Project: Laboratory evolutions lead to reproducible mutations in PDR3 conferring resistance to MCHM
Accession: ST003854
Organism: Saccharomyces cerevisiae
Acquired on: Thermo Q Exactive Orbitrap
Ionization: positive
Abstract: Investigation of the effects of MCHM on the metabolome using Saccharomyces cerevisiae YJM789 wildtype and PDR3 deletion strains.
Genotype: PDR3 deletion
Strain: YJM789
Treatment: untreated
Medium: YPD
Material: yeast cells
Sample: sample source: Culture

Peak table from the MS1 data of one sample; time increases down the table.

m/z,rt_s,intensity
117.103,99,1.7e6
279.134,99,1.6e6
346.055,99,1.6e6
577.275,99,1.2e6
615.231,99,8.3e5
157.097,99,7.8e5
148.097,99,6.1e5
318.203,99,5.4e5
336.073,99,5.4e5
337.057,99,5.3e5
344.182,99,5.0e5
89.507,99,4.3e5
122.027,99,4.1e5
323.041,99,4.0e5
345.214,99,3.6e5
110.522,99,3.5e5
152.057,99,2.1e5
141.114,99,2.1e5
294.145,99,2.1e5
297.110,99,2.0e5
113.518,99,1.6e5
213.149,99,1.4e5
313.366,99,1.1e5
346.198,100,2.5e6
159.124,100,1.2e6
357.214,100,1.2e6
134.081,100,8.2e5
165.114,100,7.8e5
256.082,100,7.3e5
100.076,100,4.5e5
311.148,100,3.9e5
124.040,100,3.5e5
441.189,100,3.0e5
327.121,100,2.7e5
401.157,100,2.6e5
201.124,100,2.4e5
339.120,100,1.7e5
547.400,100,1.5e5
223.989,100,1.4e5
367.152,100,1.3e5
128.107,100,1.3e5
123.081,100,9.3e4
253.119,101,2.5e6
165.967,101,1.8e6
237.087,101,1.3e6
227.139,101,9.9e5
395.170,101,6.7e5
128.082,101,5.7e5
257.150,101,5.5e5
288.149,101,4.9e5
359.229,101,3.4e5
345.131,101,3.0e5
224.012,101,2.5e5
196.869,101,2.0e5
146.060,101,1.8e5
141.959,101,1.7e5
167.013,101,1.7e5
180.990,101,1.3e5
442.266,101,1.2e5
399.142,101,1.2e5
213.124,102,2.6e6
331.198,102,2.1e6
369.154,102,1.0e6
284.101,102,8.0e5
381.154,102,7.9e5
302.171,102,4.9e5
316.187,102,4.7e5
331.177,102,4.4e5
158.913,102,3.9e5
328.139,102,2.6e5
743.226,102,2.6e5
380.337,102,2.2e5
195.123,102,2.2e5
555.248,102,1.9e5
417.234,102,1.8e5
94.066,102,1.8e5
268.176,102,1.7e5
170.022,102,1.6e5
127.098,102,1.3e5
413.157,102,1.3e5
84.067,102,1.1e5
149.993,103,1.6e6
230.114,103,1.5e6
326.133,103,1.1e6
280.129,103,9.7e5
154.073,103,9.6e5
326.705,103,9.1e5
229.119,103,6.3e5
365.180,103,2.5e6
268.127,103,2.0e6
276.171,103,1.6e6
242.926,103,1.6e6
387.162,103,1.2e6
140.068,103,1.2e6
332.182,103,1.2e6
290.109,103,1.0e6
405.969,103,9.6e5
237.135,103,9.6e5
358.096,103,5.8e5
106.951,103,5.6e5
310.913,103,5.4e5
378.900,103,3.9e5
180.895,103,3.9e5
299.059,103,3.9e5
215.093,103,3.5e5
199.991,103,2.4e5
283.152,103,2.1e5
413.324,103,1.9e5
355.246,103,1.2e5
164.921,104,2.3e6
362.927,104,2.2e6
255.158,104,1.7e6
142.939,104,1.6e6
371.240,104,1.5e6
242.161,104,1.5e6
183.965,104,1.2e6
430.914,104,1.2e6
232.908,104,1.1e6
291.093,104,7.3e5
300.896,104,7.2e5
195.113,104,6.4e5
498.902,104,6.2e5
176.030,104,4.7e5
312.153,104,4.4e5
368.883,104,3.5e5
369.298,104,3.5e5
385.292,104,3.2e5
173.079,104,3.1e5
142.948,104,3.1e5
216.923,104,3.0e5
215.126,104,2.7e5
176.066,104,2.6e5
342.270,104,2.0e5
107.967,104,1.8e5
253.141,104,1.6e5
324.155,104,1.3e5
309.130,105,2.5e6
290.171,105,1.9e6
76.040,105,1.0e6
340.148,105,9.3e5
239.112,105,7.1e5
217.105,105,6.9e5
65.014,105,6.8e5
247.140,105,5.0e5
106.040,105,4.8e5
387.224,105,4.3e5
338.135,105,4.1e5
378.133,105,3.9e5
261.131,105,3.6e5
313.053,105,3.2e5
319.285,105,1.1e5
144.066,106,1.5e6
294.155,106,1.2e6
339.164,106,1.1e6
283.129,106,1.1e6
331.111,106,9.7e5
329.182,106,8.7e5
341.182,106,8.6e5
277.077,106,5.4e5
415.219,106,2.0e5
281.136,106,2.0e5
217.119,107,2.1e6
214.007,107,1.9e6
198.088,107,1.3e6
254.111,107,1.2e6
203.114,107,1.1e6
282.143,107,8.9e5
209.129,107,8.7e5
281.111,107,7.1e5
97.077,107,5.5e5
351.164,107,3.0e5
289.154,107,1.9e5
345.203,107,1.8e5
422.201,107,2.5e6
259.129,107,2.3e6
383.042,107,2.2e6
233.104,107,2.1e6
245.114,107,2.0e6
604.307,107,1.7e6
315.167,107,1.1e6
266.111,107,1.1e6
311.974,107,8.8e5
170.043,107,8.4e5
227.103,107,8.2e5
143.082,107,7.8e5
77.037,107,5.8e5
75.064,107,5.4e5
207.999,107,4.9e5
425.214,107,3.1e5
64.010,107,2.1e5
436.217,108,2.4e6
129.066,108,2.1e6
472.277,108,1.8e6
134.081,108,1.7e6
298.138,108,1.6e6
582.325,108,1.5e6
191.041,108,1.4e6
275.135,108,1.2e6
341.267,108,1.1e6
125.071,108,9.0e5
